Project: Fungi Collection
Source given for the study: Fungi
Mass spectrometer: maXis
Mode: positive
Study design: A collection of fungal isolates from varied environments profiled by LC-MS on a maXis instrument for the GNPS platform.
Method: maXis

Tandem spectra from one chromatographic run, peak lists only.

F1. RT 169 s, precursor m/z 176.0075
89.984/79
97.995/505
98.989/88
106.999/715
107.998/73
108.995/71
116.006/1000
117.006/160
118.002/96
125.011/241
136.999/499
137.994/108
146.007/696
147.004/119

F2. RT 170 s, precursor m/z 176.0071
89.980/75
97.993/315
101.005/69
106.999/1000
107.993/133
108.993/65
116.005/933
117.007/116
125.008/69
137.000/626
137.997/118
140.006/101
146.007/978
147.006/156

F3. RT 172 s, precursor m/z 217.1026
97.994/265
98.993/110
107.000/231
107.989/130
108.994/175
116.004/273
117.005/108
137.001/600
138.000/154
146.007/1000
147.003/118
148.007/182
176.005/115
177.013/201

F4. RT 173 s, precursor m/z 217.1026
97.993/170
99.991/126
106.999/335
116.005/706
117.002/116
125.012/168
136.999/524
137.998/252
138.997/231
140.006/131
146.007/1000
147.005/426
176.006/216
217.103/305

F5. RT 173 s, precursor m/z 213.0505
97.993/96
98.988/53
106.998/180
107.987/49
116.004/261
125.011/85
137.002/367
137.996/56
146.006/1000
147.008/126
155.015/48
176.007/159
183.048/81

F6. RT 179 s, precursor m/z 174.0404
97.993/357
99.991/80
106.998/569
116.006/1000
117.998/49
125.014/321
137.000/413
146.007/599
146.994/60

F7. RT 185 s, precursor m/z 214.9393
97.994/240
98.986/62
107.000/318
108.992/71
116.006/436
118.000/44
125.008/85
136.956/70
137.000/562
137.993/116
146.007/1000
147.005/189
176.006/333
177.010/90

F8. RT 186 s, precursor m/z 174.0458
90.979/30
97.994/262
98.980/41
99.986/36
107.000/629
108.991/64
116.007/1000
116.996/50
125.012/111
134.984/34
137.002/379
146.008/822
147.002/61

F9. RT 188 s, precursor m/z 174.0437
97.992/442
99.996/57
106.999/674
107.981/80
107.998/101
108.995/78
116.005/1000
125.011/50
137.001/851
146.006/450
146.989/50
156.953/42

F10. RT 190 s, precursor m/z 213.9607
97.993/280
106.999/617
107.993/134
116.004/628
117.003/92
125.009/135
137.001/790
138.001/230
146.007/1000
147.007/192
155.007/70
176.007/236
177.006/84
183.050/91

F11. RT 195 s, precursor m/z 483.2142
209.002/79
251.075/166
252.089/124
253.105/1000
254.082/92
254.114/286
255.121/104
257.107/75
273.064/50
366.170/50

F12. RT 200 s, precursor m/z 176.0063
97.994/510
98.994/122
100.999/76
106.999/926
107.998/134
108.991/54
116.005/1000
117.001/91
118.002/102
125.006/135
136.999/500
146.005/833
147.002/201
148.001/67

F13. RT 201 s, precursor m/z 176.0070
97.994/529
99.989/76
106.998/739
107.994/75
108.990/73
116.004/1000
116.995/82
117.003/78
117.999/79
125.012/215
136.999/650
137.999/173
146.006/658
147.002/199

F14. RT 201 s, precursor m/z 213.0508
90.972/61
97.993/262
107.001/272
108.001/55
116.006/474
125.009/97
137.001/360
146.007/1000
173.037/57
174.046/72
176.006/257
182.042/132
183.050/140
195.105/69

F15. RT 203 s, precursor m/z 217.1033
97.994/349
98.986/122
100.984/79
107.000/275
108.990/87
116.003/343
118.001/80
137.000/487
139.001/113
146.008/1000
159.009/85
159.089/99
160.072/117
176.009/232

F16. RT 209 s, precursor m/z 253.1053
108.008/123
141.018/172
144.048/136
148.982/134
162.053/134
174.043/209
182.042/253
183.051/833
184.049/231
191.051/147
192.054/250
213.055/298
251.087/220
253.104/1000

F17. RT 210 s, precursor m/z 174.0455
90.981/52
97.994/447
98.988/163
102.959/58
106.999/611
116.005/1000
125.011/199
137.001/443
146.006/662
155.019/56

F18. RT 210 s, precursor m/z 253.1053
88.998/64
99.040/96
108.002/67
117.011/78
134.978/207
143.034/67
174.042/259
176.983/88
183.049/825
192.058/141
206.986/66
212.050/73
213.050/188
253.103/1000

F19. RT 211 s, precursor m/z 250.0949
98.977/98
144.044/140
162.059/112
173.036/118
174.041/294
176.985/172
182.049/216
183.052/1000
191.049/83
192.059/297
197.015/177
212.051/127
213.054/635
250.095/116

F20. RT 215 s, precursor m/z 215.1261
97.995/279
99.990/101
107.000/377
116.004/232
125.007/285
137.002/750
138.005/118
140.009/104
146.007/1000
147.002/84
169.120/66
176.012/524
195.103/96
197.116/193

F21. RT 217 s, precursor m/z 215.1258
97.995/155
106.999/466
116.005/325
119.080/69
136.998/795
138.000/145
139.078/46
146.006/1000
147.005/100
153.134/98
176.008/230
177.012/130
197.116/88
215.129/49

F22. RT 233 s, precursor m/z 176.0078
97.993/438
98.989/68
101.004/91
107.000/645
107.997/85
116.006/1000
117.002/188
125.013/247
130.064/50
137.000/527
138.994/62
146.006/756
147.002/77
148.004/78

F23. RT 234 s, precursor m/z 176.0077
97.994/234
98.996/59
107.000/559
107.998/109
109.994/68
116.005/1000
117.004/144
125.010/136
130.061/50
137.001/468
138.001/130
146.008/452
147.007/122
147.995/36

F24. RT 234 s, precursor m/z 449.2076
144.081/53
180.088/50
197.120/74
235.094/205
237.108/1000
238.111/72
292.018/45
309.061/46
335.092/40
356.122/42
370.014/56
370.045/121
371.046/51
417.179/47

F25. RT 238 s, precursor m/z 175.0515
97.995/414
98.990/64
107.000/602
107.996/112
108.996/71
116.005/884
117.004/179
125.011/103
130.062/147
137.000/587
138.002/155
145.967/60
146.007/1000
147.004/149

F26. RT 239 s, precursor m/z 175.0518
97.995/431
98.983/75
99.991/133
107.000/1000
107.998/79
108.990/66
116.005/918
117.004/222
120.004/52
125.012/344
130.067/70
137.001/551
146.007/595
147.008/193

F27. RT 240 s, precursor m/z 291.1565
95.051/70
111.043/80
113.058/76
137.095/69
151.110/76
153.128/103
165.087/72
169.120/189
170.135/74
197.118/1000
198.119/121
213.106/254
214.120/81
215.130/769

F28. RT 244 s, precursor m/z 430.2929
113.058/103
137.095/145
141.052/90
151.114/76
153.128/123
155.104/88
165.086/77
169.123/134
179.104/82
197.117/1000
198.111/167
213.112/143
215.126/980
216.128/346

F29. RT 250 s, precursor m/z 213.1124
97.994/103
98.994/46
106.999/108
110.033/32
111.045/37
116.005/181
125.054/45
127.041/102
137.000/151
146.008/340
156.038/91
167.111/38
176.008/58
213.112/1000

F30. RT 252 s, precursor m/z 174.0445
90.981/116
97.994/233
99.985/73
106.999/634
107.992/43
116.006/1000
125.007/85
137.001/555
138.007/51
146.007/639
147.013/44
